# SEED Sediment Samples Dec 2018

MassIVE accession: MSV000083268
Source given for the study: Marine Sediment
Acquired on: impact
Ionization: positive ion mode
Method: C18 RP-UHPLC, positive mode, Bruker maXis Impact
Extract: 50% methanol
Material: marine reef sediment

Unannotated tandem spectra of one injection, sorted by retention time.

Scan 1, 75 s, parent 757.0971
(136.0719,11)
(140.0669,4)
(644.0087,100)
(645.0149,18)
(646.0194,4)

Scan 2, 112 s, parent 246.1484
(100.1115,40)
(133.0650,53)
(142.0688,34)
(148.0061,41)
(160.0783,67)
(184.0260,38)
(202.1042,41)
(209.1669,46)
(237.1437,44)
(246.1478,100)

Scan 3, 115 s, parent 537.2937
(249.1572,11)
(250.1642,4)
(265.1193,12)
(283.1318,17)
(301.1433,16)
(311.1268,100)
(312.1321,14)
(329.1394,45)
(330.1397,14)
(491.2881,16)

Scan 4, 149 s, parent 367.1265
(145.0170,24)
(163.0266,18)
(189.0419,42)
(207.0528,46)
(233.0675,83)
(234.0719,18)
(251.0796,37)
(277.0944,63)
(321.1221,100)
(322.1241,10)

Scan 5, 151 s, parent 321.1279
(145.0170,5)
(163.0267,6)
(189.0455,12)
(207.0541,8)
(233.0733,11)
(261.1297,54)
(262.1338,7)
(277.0909,6)
(319.1357,100)
(321.1263,5)

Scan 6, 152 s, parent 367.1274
(145.0159,30)
(163.0274,24)
(181.0355,11)
(189.0424,43)
(207.0528,43)
(233.0694,69)
(251.0791,34)
(277.0950,81)
(321.1217,100)
(322.1269,11)

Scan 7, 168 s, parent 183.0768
(100.9899,83)
(104.0299,16)
(117.0383,16)
(119.0001,32)
(126.0437,20)
(139.0488,13)
(145.0167,100)
(161.0671,16)
(163.0268,78)
(181.0385,21)

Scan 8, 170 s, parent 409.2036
(321.1219,3)
(391.1934,100)
(392.1982,19)
(393.1975,3)
(409.2038,69)

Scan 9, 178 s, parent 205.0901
(100.9899,74)
(119.0002,26)
(126.0430,28)
(139.0504,29)
(143.0014,14)
(145.0160,100)
(161.0636,36)
(163.0270,60)
(181.0366,17)
(189.0424,51)

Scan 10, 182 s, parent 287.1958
(83.0854,21)
(100.0745,8)
(100.1111,100)
(142.1216,81)
(143.1214,15)
(159.1481,40)
(182.1515,20)
(210.1498,23)
(241.1872,9)
(269.1846,8)

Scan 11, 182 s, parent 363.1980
(194.1165,2)
(361.1831,100)
(363.1985,72)

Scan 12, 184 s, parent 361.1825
(194.1140,13)
(361.1816,100)

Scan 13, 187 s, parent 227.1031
(100.9897,47)
(118.9997,24)
(139.0506,39)
(145.0161,100)
(161.0638,45)
(163.0268,71)
(181.0370,24)
(189.0421,58)
(205.0904,25)
(207.0532,50)

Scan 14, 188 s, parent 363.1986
(362.2411,18)
(363.1984,100)
(363.2424,2)

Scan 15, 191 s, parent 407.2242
(405.2082,66)
(407.2237,100)

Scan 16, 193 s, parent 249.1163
(100.9899,30)
(145.0160,88)
(161.0634,52)
(163.0268,64)
(183.0765,29)
(189.0423,100)
(207.0533,68)
(227.1033,46)
(233.0689,91)
(249.1165,39)

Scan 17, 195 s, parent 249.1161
(100.9902,42)
(139.0504,33)
(145.0162,100)
(161.0634,54)
(163.0265,64)
(183.0765,44)
(189.0422,80)
(205.0895,33)
(207.0540,64)
(233.0685,67)

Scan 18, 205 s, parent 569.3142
(293.1425,1)
(569.3152,100)

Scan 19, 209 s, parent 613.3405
(315.1556,1)
(613.3412,100)

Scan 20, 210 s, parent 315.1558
(145.0161,36)
(161.0639,26)
(163.0270,29)
(189.0428,54)
(207.0535,33)
(233.0685,78)
(251.0786,35)
(277.0953,47)
(293.1430,43)
(315.1557,100)

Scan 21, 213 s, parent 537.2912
(475.3235,3)
(476.3177,3)
(491.2906,47)
(492.2922,21)
(493.3091,5)
(537.2836,100)

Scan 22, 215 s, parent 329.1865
(87.0428,6)
(89.0589,100)
(90.0628,5)
(133.0849,58)
(134.0883,5)
(144.0730,5)
(173.0760,5)
(177.1111,34)
(221.1350,4)
(287.1449,7)

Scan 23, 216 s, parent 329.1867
(73.0252,9)
(89.0590,100)
(90.0634,8)
(105.0325,6)
(133.0847,76)
(144.0758,16)
(177.1112,41)
(221.1375,7)

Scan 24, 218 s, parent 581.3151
(581.3140,100)

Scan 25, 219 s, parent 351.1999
(87.0430,4)
(89.0590,100)
(90.0638,4)
(131.0683,5)
(133.0847,57)
(144.0750,5)
(177.1108,27)
(221.1365,4)
(287.1456,5)
(331.1710,4)

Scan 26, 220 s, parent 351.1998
(73.0267,20)
(89.0585,100)
(133.0860,62)
(144.0745,11)
(177.1115,56)
(222.1462,10)
(331.1710,13)

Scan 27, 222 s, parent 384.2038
(89.0589,6)
(133.0847,6)
(177.1111,4)
(189.0423,2)
(233.0683,3)
(277.0949,2)
(381.1949,3)
(381.6963,9)
(382.1963,3)
(384.2032,100)

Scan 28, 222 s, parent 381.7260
(89.0591,76)
(133.0849,84)
(177.1111,46)
(189.0424,56)
(196.0848,39)
(218.0975,38)
(233.0690,100)
(251.0786,42)
(277.0960,80)
(359.1817,57)

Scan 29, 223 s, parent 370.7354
(73.0276,7)
(87.0429,7)
(89.0587,100)
(102.0667,8)
(124.0788,6)
(131.0687,5)
(133.0848,62)
(144.0757,5)
(177.1113,26)
(221.1355,5)

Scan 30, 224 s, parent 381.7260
(89.0588,75)
(133.0842,76)
(177.1122,65)
(189.0439,83)
(218.0973,68)
(233.0681,91)
(251.0774,61)
(259.0855,54)
(277.0941,100)
(359.1826,76)

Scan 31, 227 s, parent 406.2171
(89.0589,5)
(133.0850,5)
(144.0763,2)
(177.1109,3)
(189.0433,2)
(233.0686,3)
(277.0958,2)
(403.2084,3)
(403.7098,8)
(406.2168,100)

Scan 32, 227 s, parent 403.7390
(89.0589,97)
(133.0849,100)
(177.1111,58)
(189.0424,46)
(218.0986,32)
(233.0685,79)
(240.1103,46)
(251.0810,42)
(277.0944,69)
(381.1956,47)

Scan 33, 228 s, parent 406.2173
(89.0581,9)
(133.0857,10)
(174.0720,3)
(177.1134,2)
(233.0705,4)
(381.6957,3)
(403.2118,3)
(403.7134,7)
(404.2114,2)
(406.2164,100)

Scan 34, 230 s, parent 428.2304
(89.0585,5)
(133.0848,5)
(144.0759,2)
(177.1116,3)
(233.0695,3)
(277.0960,2)
(425.2214,7)
(425.7227,6)
(426.2235,2)
(428.2297,100)

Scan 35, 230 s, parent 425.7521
(89.0584,75)
(133.0849,100)
(144.0753,28)
(177.1104,51)
(196.0841,27)
(233.0690,59)
(251.0802,27)
(262.1251,25)
(277.0959,49)
(403.2084,54)

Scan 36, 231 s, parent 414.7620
(80.0542,6)
(87.0426,7)
(89.0588,100)
(90.0624,6)
(102.0672,11)
(124.0803,6)
(133.0850,83)
(144.0761,11)
(177.1115,51)
(221.1374,9)

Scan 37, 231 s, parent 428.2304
(89.0594,8)
(133.0850,4)
(177.1111,2)
(196.0852,2)
(233.0681,4)
(251.0795,2)
(425.2221,8)
(425.7244,5)
(426.2224,2)
(428.2300,100)

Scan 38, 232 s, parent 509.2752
(133.0846,2)
(305.1568,2)
(349.1826,2)
(393.2101,2)
(437.2365,3)
(481.2632,2)
(506.2664,12)
(506.7701,7)
(507.2701,4)
(509.2749,100)

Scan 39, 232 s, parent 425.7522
(73.0277,27)
(80.0542,17)
(87.0430,17)
(89.0588,88)
(102.0667,31)
(115.0725,5)
(124.0802,25)
(133.0847,100)
(146.0912,6)
(177.1118,22)

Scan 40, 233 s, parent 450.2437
(89.0588,3)
(133.0853,4)
(144.0764,1)
(177.1107,2)
(189.0415,1)
(233.0694,2)
(447.2346,8)
(447.7365,5)
(448.2384,2)
(450.2434,100)

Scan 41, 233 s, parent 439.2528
(73.0274,5)
(89.0588,100)
(102.0672,6)
(124.0794,7)
(133.0849,88)
(134.0896,6)
(144.0758,19)
(177.1113,48)
(221.1373,11)
(437.2366,6)

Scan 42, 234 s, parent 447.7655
(89.0589,100)
(133.0848,86)
(144.0757,24)
(177.1105,75)
(196.0856,18)
(218.0971,19)
(233.0679,36)
(277.0975,30)
(425.2221,33)
(425.7260,19)

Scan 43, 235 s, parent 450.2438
(89.0582,9)
(102.0670,3)
(124.0795,4)
(133.0848,8)
(177.1113,5)
(178.1160,2)
(262.1231,2)
(447.2343,9)
(447.7378,8)
(450.2426,100)

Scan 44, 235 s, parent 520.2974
(89.0590,79)
(133.0855,100)
(177.1105,37)
(305.1565,31)
(349.1814,60)
(393.2096,70)
(437.2365,82)
(449.2331,53)
(481.2628,84)
(493.2604,54)

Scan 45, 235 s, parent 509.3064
(87.0430,5)
(89.0586,22)
(133.0852,33)
(145.0847,9)
(177.1105,7)
(466.2133,2)
(472.2560,100)
(472.7573,65)
(473.2597,24)
(473.7560,4)

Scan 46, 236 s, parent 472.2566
(89.0590,3)
(133.0848,3)
(144.0753,1)
(177.1109,2)
(233.0680,1)
(277.0954,1)
(469.2472,5)
(469.7510,4)
(470.2526,1)
(472.2559,100)

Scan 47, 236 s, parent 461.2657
(89.0589,93)
(102.0667,8)
(131.0694,5)
(133.0848,100)
(134.0888,5)
(144.0758,23)
(177.1112,55)
(178.1127,5)
(221.1377,10)
(375.1989,7)

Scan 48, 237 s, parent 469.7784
(89.0587,99)
(133.0848,100)
(144.0764,27)
(166.0894,20)
(177.1118,61)
(233.0693,29)
(240.1121,24)
(251.0783,26)
(277.0952,22)
(447.2327,21)

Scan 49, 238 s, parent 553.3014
(89.0595,2)
(133.0850,2)
(393.2109,1)
(437.2380,2)
(481.2621,2)
(525.2906,1)
(550.2922,7)
(550.7941,5)
(551.2994,2)
(553.3010,100)

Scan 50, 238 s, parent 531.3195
(87.0433,4)
(89.0586,26)
(101.0597,5)
(133.0847,44)
(145.0853,5)
(177.1116,13)
(494.2691,100)
(494.7718,59)
(495.2744,25)
(495.7755,8)

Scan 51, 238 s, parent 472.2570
(73.0268,17)
(80.0536,19)
(87.0440,12)
(89.0589,100)
(102.0667,33)
(124.0795,22)
(131.0694,7)
(133.0849,92)
(177.1119,22)
(472.2573,17)

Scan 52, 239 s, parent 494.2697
(89.0594,2)
(133.0845,3)
(144.0753,1)
(177.1109,1)
(218.0982,1)
(277.0954,1)
(491.2604,4)
(491.7628,3)
(492.2636,1)
(494.2693,100)

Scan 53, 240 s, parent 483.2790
(87.0421,10)
(89.0590,100)
(102.0657,10)
(133.0850,93)
(144.0755,30)
(166.0897,9)
(177.1117,57)
(178.1142,7)
(221.1380,12)
(481.2611,24)

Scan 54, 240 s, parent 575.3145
(89.0587,2)
(133.0847,1)
(393.2078,1)
(437.2348,1)
(481.2607,2)
(525.2877,1)
(572.3058,8)
(572.8066,5)
(573.3094,2)
(575.3141,100)

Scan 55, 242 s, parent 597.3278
(89.0593,2)
(133.0844,2)
(437.2356,1)
(481.2633,1)
(525.2877,1)
(569.3167,1)
(594.3187,8)
(594.8212,4)
(595.3206,2)
(597.3278,100)

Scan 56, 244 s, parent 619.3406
(89.0589,1)
(455.9870,1)
(477.9905,2)
(481.2619,1)
(525.2902,2)
(540.0056,7)
(558.0166,2)
(616.3314,5)
(616.8335,3)
(619.3403,100)

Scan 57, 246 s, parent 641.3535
(89.0586,1)
(133.0849,2)
(437.2351,1)
(481.2615,1)
(525.2897,1)
(569.3156,1)
(638.3450,5)
(638.8483,4)
(639.3489,2)
(641.3533,100)

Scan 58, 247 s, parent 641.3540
(89.0592,2)
(133.0847,4)
(177.1107,1)
(481.2629,1)
(525.2904,1)
(569.3135,1)
(638.3434,6)
(638.8473,3)
(639.3445,1)
(641.3531,100)

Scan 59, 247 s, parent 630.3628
(89.0585,70)
(133.0843,100)
(177.1114,37)
(349.1826,22)
(393.2090,24)
(437.2366,26)
(481.2610,39)
(525.2893,42)
(569.3161,45)
(581.3170,21)

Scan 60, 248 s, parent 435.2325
(89.0585,100)
(133.0847,78)
(177.1125,45)
(233.0680,25)
(305.1590,34)
(349.1794,27)
(393.2092,62)
(405.2076,37)
(433.2251,25)
(435.2325,48)

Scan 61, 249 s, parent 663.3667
(89.0592,2)
(133.0849,2)
(437.2366,1)
(481.2592,1)
(525.2866,1)
(613.3436,1)
(660.3589,5)
(660.8603,3)
(661.3608,2)
(663.3668,100)

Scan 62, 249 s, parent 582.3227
(89.0582,1)
(133.0863,2)
(144.0777,1)
(166.0896,1)
(177.1082,1)
(579.3173,1)
(579.8102,1)
(580.3145,1)
(582.3223,100)

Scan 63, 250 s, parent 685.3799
(89.0585,2)
(133.0845,2)
(481.2628,1)
(525.2858,1)
(569.3139,2)
(613.3372,1)
(682.3693,5)
(682.8727,3)
(683.3752,2)
(685.3794,100)

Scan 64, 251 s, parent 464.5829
(89.0586,23)
(133.0853,23)
(207.0532,18)
(233.0696,37)
(277.0946,36)
(321.1255,26)
(361.1795,23)
(437.2316,25)
(449.2364,20)
(462.9098,100)

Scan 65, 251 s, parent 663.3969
(87.0424,12)
(89.0587,56)
(101.0586,15)
(127.0737,6)
(131.0690,6)
(133.0847,100)
(134.0880,9)
(145.0842,11)
(175.0949,6)
(177.1113,39)

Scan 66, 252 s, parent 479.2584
(89.0583,9)
(133.0841,7)
(177.1108,5)
(233.0691,8)
(251.0796,4)
(277.0943,8)
(437.2344,5)
(449.2348,5)
(477.2522,39)
(479.2575,100)

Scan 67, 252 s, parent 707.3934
(89.0590,2)
(133.0848,2)
(177.1110,1)
(525.2889,1)
(613.3391,1)
(657.3687,1)
(704.3815,4)
(704.8868,3)
(705.3856,2)
(707.3926,100)

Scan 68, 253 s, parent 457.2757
(73.0273,20)
(89.0583,100)
(101.0584,13)
(102.0676,13)
(124.0788,20)
(133.0853,98)
(145.0844,18)
(177.1114,20)
(182.1563,13)
(210.1489,26)

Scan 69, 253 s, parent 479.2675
(89.0589,91)
(133.0850,100)
(144.0754,13)
(177.1113,41)
(349.1803,27)
(393.2085,17)
(405.2093,20)
(437.2364,48)
(449.2353,31)
(477.2517,23)

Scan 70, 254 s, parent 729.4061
(89.0587,1)
(133.0847,3)
(177.1108,1)
(569.3132,1)
(613.3409,1)
(657.3665,1)
(726.3983,3)
(726.9004,3)
(727.4002,1)
(729.4066,100)

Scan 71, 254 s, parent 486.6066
(89.0587,100)
(133.0853,83)
(144.0762,21)
(177.1111,51)
(233.0702,28)
(393.2086,25)
(405.2126,29)
(437.2342,54)
(449.2349,45)
(481.2626,72)

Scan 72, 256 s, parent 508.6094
(89.0593,5)
(133.0847,4)
(177.1117,3)
(277.0988,3)
(437.2385,3)
(481.2618,3)
(493.2581,3)
(506.6032,25)
(506.9382,16)
(508.6085,100)

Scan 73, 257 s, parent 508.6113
(89.0586,45)
(133.0850,33)
(177.1118,16)
(393.2085,13)
(437.2364,14)
(449.2371,10)
(481.2638,17)
(506.6028,25)
(506.9377,18)
(508.6078,100)

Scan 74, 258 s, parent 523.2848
(89.0588,8)
(133.0841,6)
(144.0758,3)
(233.0676,3)
(277.0956,3)
(437.2393,3)
(481.2618,5)
(521.2784,27)
(521.6145,20)
(523.2849,100)

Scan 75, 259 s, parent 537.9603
(89.0588,4)
(133.0851,5)
(177.1127,4)
(437.2322,2)
(481.2606,3)
(493.2625,2)
(525.2925,2)
(535.9545,20)
(536.2897,17)
(537.9597,100)

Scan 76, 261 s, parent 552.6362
(89.0584,4)
(133.0843,4)
(144.0767,2)
(177.1139,3)
(481.2617,2)
(525.2881,3)
(537.2881,2)
(550.6301,23)
(550.9657,16)
(552.6357,100)

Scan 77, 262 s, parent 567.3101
(89.0592,3)
(133.0851,4)
(144.0771,2)
(177.1104,4)
(481.2592,2)
(525.2825,3)
(537.2904,2)
(565.3036,22)
(565.6393,11)
(567.3097,100)

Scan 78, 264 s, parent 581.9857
(89.0577,3)
(133.0846,4)
(177.1104,3)
(437.2362,2)
(493.2623,2)
(537.2813,2)
(569.3147,3)
(579.9802,17)
(580.3126,15)
(581.9849,100)

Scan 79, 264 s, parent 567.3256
(89.0582,71)
(133.0845,100)
(166.0899,14)
(177.1100,24)
(437.2360,17)
(481.2616,19)
(525.2873,29)
(564.3072,24)
(565.3003,25)
(565.6417,14)

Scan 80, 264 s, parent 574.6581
(87.0419,13)
(89.0580,63)
(102.0674,15)
(124.0793,20)
(133.0852,100)
(145.0838,7)
(177.1113,38)
(481.2584,11)
(537.2825,11)
(569.3163,14)

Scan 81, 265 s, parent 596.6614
(89.0590,4)
(133.0845,7)
(144.0747,3)
(177.1107,2)
(255.1183,2)
(525.2879,3)
(569.3175,3)
(594.6533,20)
(594.9881,18)
(596.6618,100)

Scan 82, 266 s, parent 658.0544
(87.0442,9)
(89.0590,34)
(99.0431,9)
(133.0849,100)
(145.0851,14)
(177.1121,37)
(221.1402,9)
(611.3354,20)
(611.6690,28)
(612.0071,17)

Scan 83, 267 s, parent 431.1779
(124.9366,15)
(185.1141,5)
(186.1189,1)
(287.0630,13)
(288.0661,1)
(431.1779,100)

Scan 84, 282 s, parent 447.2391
(175.0722,6)
(196.0831,6)
(197.1162,9)
(199.1328,6)
(215.1254,24)
(233.0704,6)
(237.1128,8)
(445.2832,10)
(447.2349,100)

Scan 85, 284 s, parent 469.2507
(89.0567,7)
(125.0937,9)
(215.1256,13)
(273.1512,5)
(469.2503,100)

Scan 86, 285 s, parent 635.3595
(89.0588,2)
(133.0855,2)
(199.1305,3)
(215.1239,3)
(284.1634,2)
(602.3631,2)
(632.3692,3)
(633.3372,2)
(633.4053,13)
(635.3594,100)

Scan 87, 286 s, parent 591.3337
(199.1318,27)
(215.1268,5)
(591.3367,100)

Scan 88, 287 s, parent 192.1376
(65.0386,3)
(72.0454,3)
(91.0531,47)
(107.0480,13)
(109.0651,7)
(118.0660,4)
(119.0479,100)
(120.0531,5)
(135.0424,18)
(192.1378,6)

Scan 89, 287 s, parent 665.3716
(177.1116,5)
(622.0327,11)
(661.8610,11)
(662.3627,7)
(663.3403,5)
(665.3699,100)

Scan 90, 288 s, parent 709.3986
(229.1479,1)
(707.3708,2)
(709.3989,100)

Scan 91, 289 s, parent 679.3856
(189.1125,1)
(199.1314,6)
(200.1354,2)
(215.1271,6)
(216.1317,2)
(528.1462,2)
(545.1551,4)
(563.1699,3)
(676.3964,3)
(679.3862,100)

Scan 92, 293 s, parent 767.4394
(199.1327,9)
(200.1357,2)
(215.1290,6)
(216.1317,2)
(764.4470,3)
(765.4141,3)
(767.4413,100)

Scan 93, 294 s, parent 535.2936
(121.0759,42)
(133.0854,71)
(137.1304,57)
(149.0218,90)
(166.0493,46)
(199.1312,63)
(215.1305,100)
(302.1680,50)
(303.1797,50)
(351.2014,91)

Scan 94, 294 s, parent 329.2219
(81.0694,5)
(95.0847,7)
(105.0325,100)
(106.0362,8)
(122.0587,16)
(134.0597,5)
(137.1308,18)
(154.1580,6)
(258.1848,8)
(329.2225,9)

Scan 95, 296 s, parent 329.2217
(81.0684,12)
(95.0844,25)
(105.0325,100)
(122.0589,18)
(137.1317,85)
(138.1349,8)
(154.1579,24)
(207.1847,7)
(208.1682,15)
(329.2213,12)

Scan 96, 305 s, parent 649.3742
(213.1495,17)
(613.3217,3)
(646.3698,3)
(647.3651,3)
(649.3763,100)

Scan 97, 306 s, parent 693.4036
(213.1477,11)
(239.1628,2)
(672.7086,2)
(691.3878,4)
(693.4016,100)

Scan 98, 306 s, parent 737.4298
(177.1093,2)
(199.1299,4)
(213.1490,7)
(214.1512,3)
(734.4398,4)
(735.4069,2)
(737.4291,100)

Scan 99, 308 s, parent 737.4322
(213.1461,10)
(351.2008,4)
(431.1850,3)
(695.3878,3)
(717.3988,2)
(737.4266,100)

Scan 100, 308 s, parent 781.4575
(199.1320,5)
(213.1484,4)
(351.2128,3)
(778.4617,4)
(779.4506,5)
(781.4551,100)

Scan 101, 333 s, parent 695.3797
(133.0853,7)
(693.4293,6)
(695.3766,100)

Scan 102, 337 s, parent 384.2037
(95.0848,10)
(133.0277,6)
(137.1314,13)
(148.0384,23)
(149.0224,100)
(150.0254,11)
(154.1578,5)
(166.0488,28)
(225.1061,7)
(284.1645,23)

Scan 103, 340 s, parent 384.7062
(95.0849,5)
(121.0285,9)
(137.1315,20)
(148.0389,13)
(149.0227,100)
(150.0252,14)
(154.1577,5)
(166.0495,15)
(284.1638,8)
(296.0523,5)

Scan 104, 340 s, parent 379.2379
(81.0703,4)
(95.0844,9)
(105.0326,100)
(106.0350,7)
(122.0586,23)
(134.0610,6)
(137.1310,28)
(154.1585,17)
(258.1839,17)
(379.2373,8)

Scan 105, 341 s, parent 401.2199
(283.6096,3)
(401.2193,100)

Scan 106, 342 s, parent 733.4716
(323.2588,13)
(324.2583,3)
(377.1824,13)
(378.1888,2)
(729.4550,2)
(730.4455,7)
(731.4453,4)
(733.4726,100)

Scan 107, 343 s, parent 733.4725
(133.0847,1)
(321.2448,1)
(323.2558,6)
(324.2597,1)
(612.6619,1)
(730.3834,1)
(730.4449,3)
(731.4600,5)
(733.4719,100)

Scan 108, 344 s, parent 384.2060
(121.0277,12)
(133.0275,7)
(135.1191,7)
(137.1305,23)
(148.0383,21)
(149.0224,100)
(150.0294,13)
(165.0675,7)
(166.0497,25)
(284.1625,38)

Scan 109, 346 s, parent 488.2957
(125.0963,10)
(265.0830,21)
(323.2543,14)
(486.7805,8)
(488.2968,100)

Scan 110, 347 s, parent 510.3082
(139.1128,5)
(149.1305,4)
(277.0971,6)
(279.2317,6)
(287.0590,4)
(323.2577,23)
(324.2587,4)
(508.2922,15)
(508.7937,7)
(510.3073,100)

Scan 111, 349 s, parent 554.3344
(135.1168,6)
(199.1265,6)
(323.2578,41)
(324.2694,6)
(552.3154,14)
(552.8196,7)
(554.3311,100)

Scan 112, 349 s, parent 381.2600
(171.0616,42)
(172.0661,3)
(173.0774,10)
(284.1631,1)
(363.2499,1)
(381.2605,100)

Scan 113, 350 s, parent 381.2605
(82.9448,1)
(149.0186,1)
(171.0611,40)
(172.0646,2)
(173.0773,10)
(381.2604,100)

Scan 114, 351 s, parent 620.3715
(331.9527,9)
(351.9592,8)
(393.9708,13)
(413.9738,15)
(415.9718,10)
(455.9865,20)
(475.9941,17)
(477.9897,33)
(540.0065,100)
(558.0162,28)

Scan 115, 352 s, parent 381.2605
(95.0849,2)
(105.0327,12)
(122.0588,5)
(137.1315,6)
(171.0617,42)
(172.0643,2)
(173.0774,9)
(258.1841,4)
(379.2365,4)
(381.2600,100)

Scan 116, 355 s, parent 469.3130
(171.0618,6)
(173.0780,4)
(215.0882,8)
(216.0964,1)
(259.1140,49)
(260.1189,6)
(261.1288,5)
(365.2669,2)
(467.2995,3)
(469.3127,100)

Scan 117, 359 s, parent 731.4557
(133.0809,3)
(340.2520,2)
(728.4073,3)
(729.4330,7)
(729.9282,4)
(731.4562,100)

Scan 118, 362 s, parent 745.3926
(603.3439,1)
(745.3920,100)
